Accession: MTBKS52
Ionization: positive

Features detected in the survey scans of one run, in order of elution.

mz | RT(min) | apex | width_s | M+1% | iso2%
227.026 | 0.97 | 3.4e1 | 3 | - | -
143.037 | 0.97 | 2.3e1 | 7 | - | -
899.107 | 0.98 | 1.1e1 | 5 | - | -
797.134 | 0.99 | 3.2e1 | 3 | - | -
182.080 | 0.99 | 2.0e1 | 5 | - | -
210.946 | 0.99 | 1.3e1 | 8 | - | -
123.048 | 1.00 | 5.7e1 | 16 | - | -
1239.185 | 1.00 | 2.8e1 | 3 | - | -
102.094 | 1.00 | 1.1e1 | 5 | - | -
120.069 | 1.01 | 1.9e1 | 4 | - | -
490.192 | 1.01 | 5.0e1 | 6 | - | -
463.066 | 1.01 | 2.9e1 | 6 | - | -
147.082 | 1.03 | 4.6e1 | 5 | - | -
738.170 | 1.03 | 4.1e1 | 6 | - | -
836.142 | 1.03 | 2.7e1 | 4 | - | -
524.212 | 1.03 | 2.7e1 | 5 | - | -
397.055 | 1.03 | 2.0e1 | 6 | - | -
837.134 | 1.04 | 4.6e1 | 6 | - | -
113.968 | 1.04 | 1.5e1 | 3 | - | -
725.216 | 1.04 | 1.5e1 | 6 | - | -
934.104 | 1.04 | 1.1e1 | 4 | - | -
396.041 | 1.05 | 4.9e1 | 3 | - | -
384.088 | 1.05 | 4.3e1 | 3 | - | -
783.222 | 1.05 | 1.7e1 | 3 | - | -
561.037 | 1.05 | 1.5e1 | 5 | - | -
707.228 | 1.05 | 1.2e1 | 4 | - | -
531.069 | 1.06 | 2.7e1 | 8 | - | -
739.158 | 1.06 | 2.2e1 | 6 | - | -
553.058 | 1.07 | 1.2e1 | 5 | - | -
495.018 | 1.08 | 4.3e1 | 4 | - | -
497.012 | 1.09 | 1.2e1 | 4 | - | -
230.996 | 1.10 | 4.8e1 | 5 | - | -
205.955 | 1.10 | 2.0e1 | 7 | - | -
247.052 | 1.11 | 5.2e1 | 3 | - | -
115.039 | 1.11 | 2.7e1 | 8 | - | -
102.096 | 1.11 | 1.2e1 | 4 | - | -
247.048 | 1.12 | 4.9e1 | 13 | - | -
517.005 | 1.13 | 3.1e1 | 4 | - | -
286.927 | 1.14 | 1.8e1 | 3 | - | -
490.184 | 1.14 | 1.3e1 | 4 | - | -
157.015 | 1.15 | 3.9e1 | 11 | - | -
277.973 | 1.16 | 3.5e1 | 5 | - | -
396.046 | 1.17 | 2.7e1 | 8 | - | -
611.089 | 1.17 | 1.1e1 | 4 | - | -
230.998 | 1.18 | 5.5e1 | 6 | - | -
247.052 | 1.18 | 4.3e1 | 4 | - | -
426.016 | 1.18 | 1.4e1 | 4 | - | -
189.043 | 1.19 | 3.0e1 | 12 | - | -
115.041 | 1.19 | 2.5e1 | 6 | - | -
517.016 | 1.20 | 1.2e1 | 3 | - | -
349.984 | 1.20 | 1.1e1 | 3 | - | -
139.005 | 1.21 | 3.6e1 | 8 | - | -
543.134 | 1.21 | 2.8e1 | 5 | - | -
141.960 | 1.22 | 3.4e1 | 7 | - | -
261.049 | 1.22 | 2.0e1 | 4 | - | -
325.048 | 1.23 | 3.5e1 | 5 | - | -
363.007 | 1.23 | 3.3e1 | 4 | - | -
589.078 | 1.26 | 1.9e1 | 6 | - | -
383.081 | 1.27 | 3.3e1 | 5 | - | -
113.968 | 1.28 | 2.0e1 | 7 | - | -
495.025 | 1.28 | 1.9e1 | 3 | - | -
145.054 | 1.28 | 1.1e1 | 3 | - | -
102.092 | 1.29 | 1.5e1 | 3 | - | -
405.998 | 1.31 | 1.5e1 | 4 | - | -
101.025 | 1.31 | 1.3e1 | 3 | - | -
189.043 | 1.32 | 3.9e1 | 5 | - | -
157.018 | 1.32 | 3.7e1 | 7 | - | -
130.090 | 1.32 | 1.8e1 | 3 | - | -
136.064 | 1.33 | 5.2e1 | 2 | - | -
112.052 | 1.33 | 4.5e1 | 3 | - | -
143.037 | 1.33 | 1.9e1 | 4 | - | -
124.043 | 1.34 | 3.2e1 | 3 | - | -
115.044 | 1.34 | 3.0e1 | 6 | - | -
186.009 | 1.34 | 1.5e1 | 4 | - | -
276.002 | 1.35 | 1.7e1 | 4 | - | -
130.973 | 1.36 | 1.6e1 | 5 | - | -
113.965 | 1.38 | 1.9e1 | 9 | - | -
245.008 | 1.39 | 1.2e1 | 5 | - | -
115.036 | 1.39 | 1.1e1 | 4 | - | -
231.002 | 1.40 | 1.5e1 | 3 | - | -
141.963 | 1.41 | 4.7e1 | 10 | - | -
104.058 | 1.42 | 4.2e1 | 5 | - | -
259.971 | 1.43 | 1.1e1 | 4 | - | -
102.059 | 1.43 | 1.0e1 | 4 | - | -
104.053 | 1.44 | 3.1e1 | 7 | - | -
113.969 | 1.44 | 2.3e1 | 4 | - | -
115.041 | 1.44 | 1.9e1 | 6 | - | -
277.036 | 1.46 | 4.8e1 | 4 | - | -
308.097 | 1.46 | 1.7e1 | 4 | - | -
102.096 | 1.47 | 1.4e1 | 4 | - | -
113.027 | 1.49 | 4.9e1 | 6 | - | -
125.026 | 1.49 | 4.3e1 | 5 | - | -
450.985 | 1.49 | 4.1e1 | 3 | - | -
222.065 | 1.49 | 3.9e1 | 3 | - | -
143.038 | 1.49 | 3.9e1 | 9 | - | -
452.999 | 1.49 | 3.6e1 | 7 | - | -
123.047 | 1.49 | 3.6e1 | 3 | - | -
141.021 | 1.50 | 3.4e1 | 3 | - | -
261.058 | 1.50 | 2.0e1 | 5 | - | -
215.017 | 1.51 | 5.1e1 | 4 | - | -
175.025 | 1.51 | 4.6e1 | 3 | - | -
391.987 | 1.51 | 3.7e1 | 5 | - | -
442.985 | 1.51 | 2.8e1 | 4 | - | -
435.983 | 1.51 | 1.7e1 | 7 | - | -
111.011 | 1.51 | 6.1e1 | 5 | - | -
147.033 | 1.51 | 4.6e1 | 6 | - | -
409.028 | 1.52 | 6.0e1 | 3 | - | -
407.033 | 1.52 | 3.5e1 | 4 | - | -
187.114 | 1.52 | 3.2e1 | 5 | - | -
436.990 | 1.52 | 2.5e1 | 4 | - | -
102.091 | 1.52 | 1.7e1 | 7 | - | -
229.160 | 1.53 | 4.2e1 | 7 | - | -
673.189 | 1.53 | 3.7e1 | 6 | - | -
263.965 | 1.53 | 3.4e1 | 4 | - | -
406.154 | 1.53 | 3.3e1 | 3 | - | -
589.090 | 1.53 | 2.0e1 | 4 | - | -
408.021 | 1.53 | 1.8e1 | 2 | - | -
337.601 | 1.54 | 5.3e1 | 4 | - | -
287.989 | 1.54 | 2.7e1 | 4 | - | -
381.086 | 1.55 | 4.4e1 | 3 | - | -
185.009 | 1.55 | 1.8e1 | 4 | - | -
130.051 | 1.56 | 3.6e1 | 8 | - | -
113.967 | 1.56 | 3.0e1 | 11 | - | -
127.040 | 1.57 | 1.1e1 | 6 | - | -
130.973 | 1.59 | 1.8e1 | 6 | - | -
153.042 | 1.59 | 1.6e1 | 6 | - | -
141.965 | 1.60 | 5.9e1 | 7 | - | -
128.956 | 1.60 | 2.1e1 | 7 | - | -
170.085 | 1.61 | 2.3e1 | 4 | - | -
121.071 | 1.61 | 1.5e1 | 3 | - | -
124.048 | 1.62 | 1.4e1 | 2 | - | -
256.135 | 1.62 | 2.8e1 | 5 | - | -
111.012 | 1.62 | 1.2e1 | 3 | - | -
228.975 | 1.64 | 2.3e1 | 6 | - | -
275.996 | 1.64 | 1.4e1 | 3 | - | -
170.088 | 1.66 | 2.3e1 | 5 | - | -
158.963 | 1.68 | 3.2e1 | 8 | - | -
152.069 | 1.68 | 1.3e1 | 4 | - | -
322.095 | 1.69 | 2.3e1 | 6 | - | -
229.157 | 1.70 | 2.0e1 | 3 | - | -
102.094 | 1.70 | 1.8e1 | 13 | - | -
130.971 | 1.71 | 1.9e1 | 4 | - | -
148.061 | 1.71 | 1.8e1 | 4 | - | -
121.069 | 1.73 | 2.6e1 | 6 | - | -
337.103 | 1.73 | 1.3e1 | 5 | - | -
147.049 | 1.73 | 1.8e1 | 9 | - | -
143.964 | 1.75 | 1.6e1 | 7 | - | -
130.967 | 1.77 | 1.5e1 | 3 | - | -
114.970 | 1.77 | 1.1e1 | 5 | - | -
139.005 | 1.77 | 1.1e1 | 5 | - | -
186.974 | 1.78 | 1.1e1 | 4 | - | -
128.954 | 1.78 | 1.8e1 | 9 | - | -
189.044 | 1.78 | 1.2e1 | 3 | - | -
130.969 | 1.80 | 1.5e1 | 4 | - | -
130.052 | 1.81 | 6.0e1 | 8 | - | -
141.965 | 1.81 | 5.9e1 | 8 | - | -
153.085 | 1.82 | 1.4e1 | 4 | - | -
113.038 | 1.84 | 5.8e1 | 5 | - | -
230.170 | 1.84 | 1.3e1 | 3 | - | -
217.126 | 1.84 | 1.1e1 | 7 | - | -
213.127 | 1.85 | 2.4e1 | 4 | - | -
594.179 | 1.85 | 1.9e1 | 3 | - | -
205.038 | 1.85 | 1.6e1 | 6 | - | -
147.047 | 1.86 | 6.0e1 | 5 | - | -
289.980 | 1.86 | 4.5e1 | 5 | - | -
159.025 | 1.86 | 1.3e1 | 3 | - | -
666.083 | 1.87 | 3.8e1 | 4 | - | -
113.968 | 1.87 | 2.8e1 | 8 | - | -
189.963 | 1.87 | 2.3e1 | 6 | - | -
298.577 | 1.87 | 1.7e1 | 5 | - | -
175.093 | 1.87 | 1.6e1 | 4 | - | -
275.568 | 1.87 | 1.1e1 | 4 | - | -
355.082 | 1.88 | 4.9e1 | 4 | - | -
119.051 | 1.88 | 3.5e1 | 4 | - | -
275.023 | 1.88 | 2.6e1 | 4 | - | -
269.169 | 1.89 | 5.5e1 | 3 | - | -
219.141 | 1.89 | 4.2e1 | 4 | - | -
219.053 | 1.89 | 1.7e1 | 6 | - | -
171.115 | 1.89 | 1.2e1 | 5 | - | -
102.091 | 1.89 | 1.1e1 | 9 | - | -
188.061 | 1.90 | 1.1e1 | 4 | - | -
170.049 | 1.91 | 3.3e1 | 6 | - | -
189.127 | 1.91 | 3.0e1 | 5 | - | -
233.153 | 1.91 | 2.5e1 | 3 | - | -
169.019 | 1.92 | 2.0e1 | 4 | - | -
128.959 | 1.95 | 1.5e1 | 5 | - | -
121.068 | 1.95 | 1.4e1 | 8 | - | -
219.141 | 1.97 | 4.6e1 | 4 | - | -
137.065 | 1.98 | 3.3e1 | 3 | - | -
588.138 | 1.98 | 1.4e1 | 4 | - | -
128.954 | 2.00 | 2.0e1 | 7 | - | -
390.192 | 2.00 | 1.1e1 | 4 | - | -
233.151 | 2.00 | 5.0e1 | 3 | - | -
370.212 | 2.00 | 1.3e1 | 4 | - | -
687.178 | 2.01 | 1.3e1 | 4 | - | -
116.074 | 2.04 | 4.8e1 | 5 | - | -
186.075 | 2.05 | 1.1e1 | 4 | - | -
137.049 | 2.05 | 1.5e1 | 4 | - | -
241.162 | 2.07 | 4.0e1 | 4 | - | -
113.970 | 2.07 | 3.2e1 | 4 | - | -
239.109 | 2.07 | 2.6e1 | 5 | - | -
114.077 | 2.08 | 1.3e1 | 4 | - | -
246.151 | 2.11 | 3.5e1 | 3 | - | -
201.131 | 2.11 | 2.5e1 | 3 | - | -
241.159 | 2.11 | 2.0e1 | 6 | - | -
186.965 | 2.12 | 2.1e1 | 6 | - | -
155.003 | 2.12 | 2.0e1 | 5 | - | -
322.090 | 2.14 | 1.3e1 | 4 | - | -
333.194 | 2.14 | 1.2e1 | 3 | - | -
113.967 | 2.15 | 4.5e1 | 5 | - | -
203.142 | 2.16 | 2.8e1 | 4 | - | -
208.066 | 2.16 | 1.1e1 | 4 | - | -
221.095 | 2.18 | 2.4e1 | 3 | - | -
322.085 | 2.18 | 1.3e1 | 5 | - | -
132.102 | 2.19 | 1.9e1 | 5 | - | -
130.051 | 2.20 | 1.1e1 | 4 | - | -
130.971 | 2.22 | 2.6e1 | 12 | - | -
268.117 | 2.22 | 1.9e1 | 6 | - | -
296.132 | 2.25 | 5.1e1 | 3 | - | -
306.051 | 2.25 | 2.2e1 | 3 | - | -
186.959 | 2.26 | 1.7e1 | 4 | - | -
333.184 | 2.26 | 1.3e1 | 3 | - | -
160.074 | 2.27 | 1.3e1 | 4 | - | -
158.966 | 2.27 | 5.8e1 | 33 | - | -
102.095 | 2.28 | 1.9e1 | 18 | - | -
182.976 | 2.28 | 1.0e1 | 4 | - | -
538.137 | 2.29 | 3.5e1 | 4 | - | -
114.075 | 2.31 | 1.5e1 | 8 | - | -
186.963 | 2.31 | 1.3e1 | 4 | - | -
140.045 | 2.31 | 1.1e1 | 3 | - | -
166.088 | 2.32 | 1.8e1 | 5 | - | -
130.970 | 2.33 | 3.3e1 | 4 | - | -
361.201 | 2.34 | 1.4e1 | 3 | - | -
102.092 | 2.36 | 1.9e1 | 6 | - | -
179.054 | 2.38 | 4.4e1 | 7 | - | -
318.175 | 2.38 | 3.0e1 | 4 | - | -
376.182 | 2.38 | 1.5e1 | 6 | - | -
158.008 | 2.39 | 1.8e1 | 2 | - | -
162.025 | 2.39 | 1.7e1 | 5 | - | -
300.171 | 2.40 | 1.5e1 | 3 | - | -
145.942 | 2.40 | 1.2e1 | 6 | - | -
321.100 | 2.41 | 4.4e1 | 4 | - | -
121.091 | 2.41 | 2.0e1 | 3 | - | -
328.204 | 2.42 | 3.5e1 | 3 | - | -
111.022 | 2.42 | 1.7e1 | 23 | - | -
158.965 | 2.44 | 4.6e1 | 4 | - | -
334.174 | 2.44 | 1.9e1 | 4 | - | -
166.093 | 2.44 | 1.6e1 | 5 | - | -
215.143 | 2.45 | 2.4e1 | 3 | - | -
186.964 | 2.46 | 2.0e1 | 6 | - | -
338.107 | 2.49 | 2.4e1 | 3 | - | -
102.094 | 2.50 | 1.5e1 | 6 | - | -
114.973 | 2.50 | 1.1e1 | 7 | - | -
322.219 | 2.54 | 5.8e1 | 3 | - | -
103.056 | 2.54 | 4.9e1 | 3 | - | -
107.051 | 2.54 | 3.1e1 | 4 | - | -
168.093 | 2.54 | 2.8e1 | 4 | - | -
452.181 | 2.55 | 4.8e1 | 5 | - | -
338.109 | 2.55 | 4.2e1 | 7 | - | -
746.370 | 2.55 | 1.7e1 | 3 | - | -
745.394 | 2.56 | 4.4e1 | 6 | - | -
311.130 | 2.59 | 3.0e1 | 3 | - | -
288.202 | 2.59 | 1.6e1 | 4 | - | -
102.097 | 2.59 | 1.5e1 | 10 | - | -
111.026 | 2.60 | 1.3e1 | 9 | - | -
102.092 | 2.61 | 2.2e1 | 9 | - | -
504.230 | 2.61 | 1.6e1 | 2 | - | -
370.013 | 2.63 | 4.8e1 | 3 | - | -
169.056 | 2.63 | 2.2e1 | 4 | - | -
261.051 | 2.64 | 2.6e1 | 3 | - | -
302.179 | 2.65 | 1.2e1 | 4 | - | -
158.013 | 2.66 | 1.2e1 | 3 | - | -
130.972 | 2.69 | 3.1e1 | 27 | - | -
184.098 | 2.70 | 2.1e1 | 4 | - | -
186.964 | 2.71 | 2.2e1 | 5 | - | -
201.128 | 2.72 | 3.3e1 | 3 | - | -
505.220 | 2.72 | 1.8e1 | 3 | - | -
360.218 | 2.74 | 1.9e1 | 4 | - | -
246.151 | 2.75 | 5.2e1 | 3 | - | -
247.130 | 2.75 | 3.0e1 | 4 | - | -
111.024 | 2.76 | 1.6e1 | 7 | - | -
177.067 | 2.76 | 1.4e1 | 3 | - | -
159.033 | 2.77 | 3.4e1 | 3 | - | -
243.142 | 2.77 | 3.1e1 | 4 | - | -
309.103 | 2.77 | 2.1e1 | 3 | - | -
322.217 | 2.77 | 4.7e1 | 4 | - | -
155.010 | 2.77 | 2.1e1 | 8 | - | -
159.033 | 2.84 | 5.3e1 | 3 | - | -
254.093 | 2.84 | 1.7e1 | 3 | - | -
111.990 | 2.88 | 1.0e1 | 2 | - | -
135.105 | 2.92 | 3.9e1 | 4 | - | -
335.116 | 2.93 | 5.3e1 | 3 | - | -
111.022 | 2.93 | 2.1e1 | 19 | - | -
350.072 | 2.93 | 5.1e1 | 3 | - | -
300.200 | 2.94 | 1.9e1 | 4 | - | -
332.224 | 2.96 | 2.2e1 | 3 | - | -
102.095 | 2.97 | 1.8e1 | 7 | - | -
115.079 | 2.97 | 1.7e1 | 4 | - | -
155.004 | 2.98 | 2.9e1 | 7 | - | -
158.005 | 2.99 | 1.4e1 | 4 | - | -
130.969 | 2.99 | 3.1e1 | 10 | - | -
113.967 | 3.00 | 5.9e1 | 76 | - | -
186.961 | 3.00 | 2.2e1 | 7 | - | -
499.109 | 3.00 | 1.4e1 | 5 | - | -
128.952 | 3.01 | 2.8e1 | 4 | - | -
115.969 | 3.02 | 1.4e1 | 8 | - | -
239.156 | 3.03 | 5.2e1 | 3 | - | -
102.093 | 3.03 | 2.2e1 | 18 | - | -
700.168 | 3.05 | 4.5e1 | 2 | - | -
206.050 | 3.06 | 3.1e1 | 2 | - | -
757.189 | 3.07 | 3.0e1 | 6 | 43 | -
158.006 | 3.08 | 1.2e1 | 4 | - | -
128.957 | 3.09 | 3.1e1 | 9 | - | -
185.985 | 3.09 | 1.3e1 | 2 | - | -
274.185 | 3.10 | 3.4e1 | 2 | - | -
116.075 | 3.10 | 1.4e1 | 7 | - | -
379.146 | 3.12 | 1.7e1 | 2 | - | -
185.991 | 3.13 | 1.6e1 | 4 | - | -
158.964 | 3.15 | 5.7e1 | 9 | - | -
700.162 | 3.15 | 4.8e1 | 6 | - | -
146.064 | 3.18 | 4.3e1 | 4 | - | -
223.113 | 3.18 | 3.5e1 | 3 | - | -
303.154 | 3.18 | 1.7e1 | 4 | - | -
321.169 | 3.18 | 1.1e1 | 3 | - | -
159.094 | 3.19 | 2.3e1 | 4 | - | -
182.976 | 3.19 | 1.1e1 | 6 | - | -
886.237 | 3.20 | 2.0e1 | 3 | - | -
158.004 | 3.20 | 1.7e1 | 6 | - | -
483.058 | 3.21 | 4.4e1 | 4 | - | -
484.056 | 3.21 | 2.3e1 | 2 | - | -
420.150 | 3.22 | 4.5e1 | 4 | - | -
427.071 | 3.22 | 2.1e1 | 4 | - | -
226.023 | 3.22 | 1.4e1 | 2 | - | -
787.195 | 3.23 | 3.3e1 | 2 | - | -
599.168 | 3.23 | 2.7e1 | 3 | - | -
201.012 | 3.23 | 1.5e1 | 6 | - | -
237.128 | 3.24 | 6.0e1 | 2 | - | -
265.146 | 3.26 | 2.3e1 | 5 | - | -
186.963 | 3.26 | 2.0e1 | 4 | - | -
727.226 | 3.28 | 2.0e1 | 6 | - | -
130.970 | 3.29 | 2.9e1 | 20 | - | -
417.261 | 3.29 | 1.6e1 | 5 | - | -
277.127 | 3.31 | 5.6e1 | 3 | - | -
102.096 | 3.31 | 1.6e1 | 2 | - | -
169.056 | 3.32 | 1.5e1 | 5 | - | -
158.005 | 3.32 | 1.4e1 | 8 | - | -
283.181 | 3.33 | 4.9e1 | 3 | - | -
757.225 | 3.34 | 6.0e1 | 3 | - | -
727.208 | 3.35 | 1.3e1 | 3 | 62 | -
345.219 | 3.36 | 1.5e1 | 4 | - | -
102.092 | 3.37 | 1.9e1 | 11 | - | -
111.024 | 3.37 | 2.2e1 | 7 | - | -
163.100 | 3.37 | 2.1e1 | 3 | - | -
145.088 | 3.37 | 1.8e1 | 4 | - | -
111.983 | 3.38 | 1.3e1 | 4 | - | -
389.244 | 3.39 | 5.1e1 | 3 | - | -
599.169 | 3.39 | 4.7e1 | 4 | - | -
396.160 | 3.39 | 1.1e1 | 3 | - | -
158.968 | 3.41 | 5.1e1 | 8 | - | -
143.962 | 3.41 | 1.1e1 | 6 | - | -
155.010 | 3.42 | 2.5e1 | 12 | - | -
339.122 | 3.42 | 2.0e1 | 4 | - | -
128.956 | 3.42 | 3.2e1 | 15 | - | -
259.119 | 3.43 | 3.9e1 | 9 | - | -
130.973 | 3.43 | 2.9e1 | 6 | - | -
147.049 | 3.44 | 3.5e1 | 5 | - | -
503.224 | 3.44 | 2.6e1 | 4 | - | -
447.260 | 3.45 | 1.4e1 | 3 | - | -
787.245 | 3.46 | 5.9e1 | 3 | - | -
186.961 | 3.46 | 1.7e1 | 7 | - | -
112.018 | 3.46 | 1.4e1 | 5 | - | -
583.178 | 3.48 | 4.5e1 | 2 | - | -
279.146 | 3.48 | 4.3e1 | 3 | - | -
131.074 | 3.50 | 1.8e1 | 3 | - | -
158.005 | 3.50 | 1.8e1 | 8 | - | -
158.965 | 3.51 | 5.7e1 | 4 | - | -
158.010 | 3.51 | 1.6e1 | 5 | - | -
185.983 | 3.51 | 1.1e1 | 5 | - | -
201.014 | 3.52 | 1.5e1 | 11 | - | -
300.204 | 3.53 | 1.5e1 | 3 | - | -
102.094 | 3.53 | 4.1e1 | 4 | - | -
595.318 | 3.53 | 2.5e1 | 2 | - | -
457.124 | 3.54 | 5.3e1 | 3 | - | -
163.101 | 3.55 | 4.6e1 | 3 | - | -
377.180 | 3.56 | 2.3e1 | 5 | - | -
293.127 | 3.58 | 3.0e1 | 2 | - | -
634.071 | 3.59 | 3.9e1 | 4 | - | -
603.139 | 3.60 | 3.0e1 | 3 | - | -
1216.222 | 3.60 | 3.0e1 | 3 | - | -
327.204 | 3.60 | 2.4e1 | 3 | - | -
636.077 | 3.61 | 1.6e1 | 5 | - | -
694.084 | 3.62 | 3.8e1 | 3 | - | -
130.163 | 3.63 | 2.7e1 | 4 | - | -
111.023 | 3.64 | 2.7e1 | 6 | - | -
727.215 | 3.64 | 5.2e1 | 4 | - | -
186.962 | 3.64 | 1.9e1 | 6 | - | -
445.235 | 3.65 | 3.1e1 | 4 | - | -
128.954 | 3.65 | 2.9e1 | 7 | - | -
457.125 | 3.65 | 2.7e1 | 6 | - | -
158.965 | 3.66 | 5.4e1 | 12 | - | -
